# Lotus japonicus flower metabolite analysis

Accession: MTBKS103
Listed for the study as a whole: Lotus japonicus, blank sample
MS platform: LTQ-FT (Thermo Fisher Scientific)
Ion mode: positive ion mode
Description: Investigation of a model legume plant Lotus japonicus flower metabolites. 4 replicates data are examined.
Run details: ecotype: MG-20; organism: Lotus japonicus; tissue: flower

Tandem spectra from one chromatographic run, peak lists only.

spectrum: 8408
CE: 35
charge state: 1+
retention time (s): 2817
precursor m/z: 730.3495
m/z (Th),RelativeIntensity
712.805,100.0
710.943,1.6
695.035,17.9
694.398,4.5
685.092,1.5
677.259,2.1
676.641,2.4
658.814,2.2
647.583,1.1
536.979,76.8
536.321,8.5
518.884,35.2
501.096,7.5
483.241,4.1
464.951,1.9
447.078,1.4
289.051,11.0
271.200,2.5
//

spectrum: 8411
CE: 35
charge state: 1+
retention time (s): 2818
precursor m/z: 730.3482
m/z (Th),RelativeIntensity
712.767,100.0
710.113,1.6
694.704,23.5
685.360,1.1
676.965,4.6
658.558,1.5
538.089,1.4
536.886,87.5
518.814,32.8
501.082,8.2
500.336,1.8
482.998,4.5
465.221,1.7
446.873,1.4
317.092,1.0
289.100,13.0
271.110,2.2
253.144,1.3
//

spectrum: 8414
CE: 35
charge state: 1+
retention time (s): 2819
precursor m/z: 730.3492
m/z (Th),RelativeIntensity
713.575,1.7
712.803,100.0
694.948,23.5
694.206,3.7
676.819,4.8
675.703,1.4
658.691,1.9
647.477,1.4
643.214,1.3
537.055,74.7
536.394,13.4
518.883,31.0
500.959,6.5
483.411,1.5
482.803,1.6
465.127,1.5
289.133,12.4
271.187,5.2
//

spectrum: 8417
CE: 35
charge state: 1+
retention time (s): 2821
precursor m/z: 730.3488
m/z (Th),RelativeIntensity
712.780,100.0
711.270,2.3
710.225,2.3
694.897,17.6
694.247,6.2
683.101,2.5
677.145,3.8
676.339,1.9
567.364,1.8
536.912,79.0
519.062,26.4
517.983,1.7
500.896,10.1
482.968,3.9
465.018,2.2
447.000,2.2
289.009,8.7
271.105,2.8
//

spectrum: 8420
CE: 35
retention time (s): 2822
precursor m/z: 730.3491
m/z (Th),RelativeIntensity
712.801,100.0
710.612,2.0
694.862,16.6
694.149,3.1
684.325,2.8
676.795,7.1
658.994,1.9
647.796,2.4
641.400,2.8
537.903,1.9
536.892,79.9
518.914,30.7
500.979,8.4
482.983,2.8
480.792,1.9
464.951,3.4
289.039,8.1
271.176,4.0
//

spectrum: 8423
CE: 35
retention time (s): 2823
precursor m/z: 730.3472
m/z (Th),RelativeIntensity
713.787,1.9
712.919,100.0
712.248,17.2
711.133,5.3
694.710,33.1
685.318,1.9
683.238,1.9
676.750,4.0
668.228,2.2
567.560,2.3
537.075,90.8
536.433,5.4
518.861,36.7
501.098,12.0
483.168,2.3
446.887,4.6
289.039,16.7
271.025,7.1
//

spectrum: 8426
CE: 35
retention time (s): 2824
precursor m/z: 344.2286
m/z (Th),RelativeIntensity
328.268,8.7
327.155,100.0
//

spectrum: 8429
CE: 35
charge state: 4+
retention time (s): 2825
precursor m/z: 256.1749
m/z (Th),RelativeIntensity
240.203,2.8
239.146,100.0
237.167,2.1
//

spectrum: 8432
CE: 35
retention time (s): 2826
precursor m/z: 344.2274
m/z (Th),RelativeIntensity
328.179,9.2
327.151,100.0
//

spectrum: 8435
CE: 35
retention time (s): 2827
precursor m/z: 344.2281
m/z (Th),RelativeIntensity
328.141,10.1
327.173,100.0
163.070,1.0
//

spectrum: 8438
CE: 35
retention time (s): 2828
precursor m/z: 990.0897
m/z (Th),RelativeIntensity
972.189,89.7
970.704,33.7
946.107,100.0
944.380,71.5
941.357,60.3
938.904,33.9
933.798,39.9
931.471,52.7
901.237,49.5
890.280,44.0
811.165,70.8
778.122,52.0
698.109,42.5
651.514,68.1
631.811,64.7
606.478,45.3
565.381,51.4
469.328,51.2
//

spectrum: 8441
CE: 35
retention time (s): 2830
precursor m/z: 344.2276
m/z (Th),RelativeIntensity
328.140,10.3
327.192,100.0
163.054,1.0
//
